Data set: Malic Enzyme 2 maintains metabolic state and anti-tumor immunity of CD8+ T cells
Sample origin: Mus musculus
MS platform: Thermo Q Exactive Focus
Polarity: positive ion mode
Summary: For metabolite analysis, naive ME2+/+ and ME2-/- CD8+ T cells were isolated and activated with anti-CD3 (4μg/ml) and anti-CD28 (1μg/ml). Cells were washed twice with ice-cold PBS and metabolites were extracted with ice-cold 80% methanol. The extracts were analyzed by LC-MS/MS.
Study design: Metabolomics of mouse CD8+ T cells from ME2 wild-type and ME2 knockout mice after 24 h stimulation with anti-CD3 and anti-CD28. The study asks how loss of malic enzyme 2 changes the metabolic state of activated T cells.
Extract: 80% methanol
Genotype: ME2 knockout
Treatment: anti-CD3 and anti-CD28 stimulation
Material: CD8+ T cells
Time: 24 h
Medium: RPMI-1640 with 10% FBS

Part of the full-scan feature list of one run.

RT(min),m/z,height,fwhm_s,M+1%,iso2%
14.99,690.953,6.2e6,25,-,-
14.99,638.053,4.1e6,13,-,-
14.99,590.994,3.9e6,32,-,-
14.99,761.475,2.6e6,21,-,-
14.99,765.989,2.4e6,10,-,-
15.01,310.040,1.0e7,13,-,-
15.01,556.050,7.3e6,11,-,-
15.01,184.073,6.8e6,10,-,-
15.01,578.961,5.6e6,42,-,-
15.01,576.530,2.8e6,11,-,-
15.01,937.505,2.6e6,10,-,-
15.01,896.503,2.5e6,8,-,-
15.03,206.055,9.2e6,11,-,-
15.03,524.953,4.4e6,40,-,-
15.05,104.992,4.2e8,3,-,-
15.05,227.991,2.6e6,46,-,-
15.06,186.995,3.9e8,32,4,-
15.06,352.005,2.1e7,39,-,-
15.06,375.966,5.2e6,42,-,-
15.06,695.967,3.0e6,11,-,-
15.06,633.454,2.9e6,23,-,-
15.06,360.947,2.7e6,44,-,-
15.06,613.964,2.5e6,29,-,-
15.06,106.997,2.5e6,31,-,-
15.08,104.992,4.3e8,3,-,-
15.08,374.963,5.8e7,42,-,-
15.08,539.972,1.1e7,38,-,-
15.08,336.986,9.5e6,41,-,-
15.08,269.007,7.4e6,11,-,-
15.08,509.948,7.1e6,39,-,-
15.08,550.949,6.8e6,32,-,-
15.08,293.963,5.9e6,41,-,-
15.08,433.024,3.0e6,11,-,-
15.08,78.108,2.9e6,24,-,-
15.08,660.965,2.7e6,39,-,-
15.08,415.964,2.7e6,14,-,-
15.10,456.966,6.7e7,39,-,-
15.10,144.985,7.0e6,40,-,-
15.10,673.954,6.5e6,30,-,-
15.10,580.472,6.3e6,27,-,-
15.10,755.957,5.3e6,35,-,-
15.10,919.963,3.9e6,21,-,-
15.10,268.985,3.1e6,5,-,-
15.10,531.961,2.6e6,24,-,-
15.10,838.462,2.5e6,6,-,-
15.10,960.964,2.5e6,14,-,-
15.12,785.479,5.4e6,23,-,-
15.12,748.990,3.6e6,2,-,-
15.12,849.940,3.0e6,5,-,-
15.14,714.955,6.0e6,30,-,-
15.16,271.002,1.3e7,39,-,-
15.16,744.478,5.4e6,22,-,-
15.16,842.975,3.6e6,18,-,-
15.16,556.009,2.6e6,11,-,-
15.18,908.484,4.2e6,22,-,-
15.18,977.962,2.9e6,10,-,-
15.20,703.978,1.1e7,34,-,-
15.20,726.936,9.4e6,38,-,-
15.20,785.981,9.3e6,31,-,-
15.20,269.008,7.8e6,9,-,-
15.20,539.470,5.9e6,22,-,-
15.20,90.977,5.0e6,46,-,-
15.20,104.990,4.8e6,5,-,-
15.20,691.997,4.2e6,17,-,-
15.20,572.962,3.8e6,8,-,-
15.20,187.001,3.6e6,6,-,-
15.20,580.973,3.0e6,25,-,-
15.20,255.986,2.8e6,41,-,-
15.22,654.966,2.9e6,29,-,-
15.23,688.959,4.7e6,38,-,-
15.23,878.962,4.6e6,21,-,-
15.23,937.505,3.6e6,17,-,-
15.23,585.485,2.8e6,14,-,-
15.23,859.972,2.7e6,6,-,-
15.25,813.999,1.5e7,16,16,-
15.25,802.018,1.3e7,14,-,-
15.25,527.490,1.2e7,29,-,-
15.25,435.009,1.1e7,33,-,-
15.25,75.446,8.2e6,25,-,-
15.25,591.951,7.6e6,22,-,-
15.25,837.960,7.5e6,8,-,-
15.25,662.475,5.9e6,29,-,-
15.25,703.477,5.7e6,22,-,-
15.25,498.469,5.6e6,31,-,-
15.25,826.481,4.2e6,27,-,-
15.25,774.000,3.7e6,10,-,-
15.25,748.990,3.5e6,2,-,-
15.25,704.980,3.5e6,30,-,-
15.25,622.977,3.3e6,30,-,-
15.25,924.978,3.3e6,16,-,-
15.25,877.013,3.0e6,9,-,-
15.25,885.024,2.8e6,9,-,-
15.25,715.457,2.6e6,19,-,-
15.25,540.973,2.6e6,35,-,-
15.25,695.967,2.5e6,13,-,-
15.27,597.011,2.5e8,33,-,-
15.27,620.972,8.3e7,34,-,-
15.27,784.978,4.8e7,32,-,-
15.27,866.981,2.6e7,29,-,-
15.27,500.992,2.3e7,38,-,-
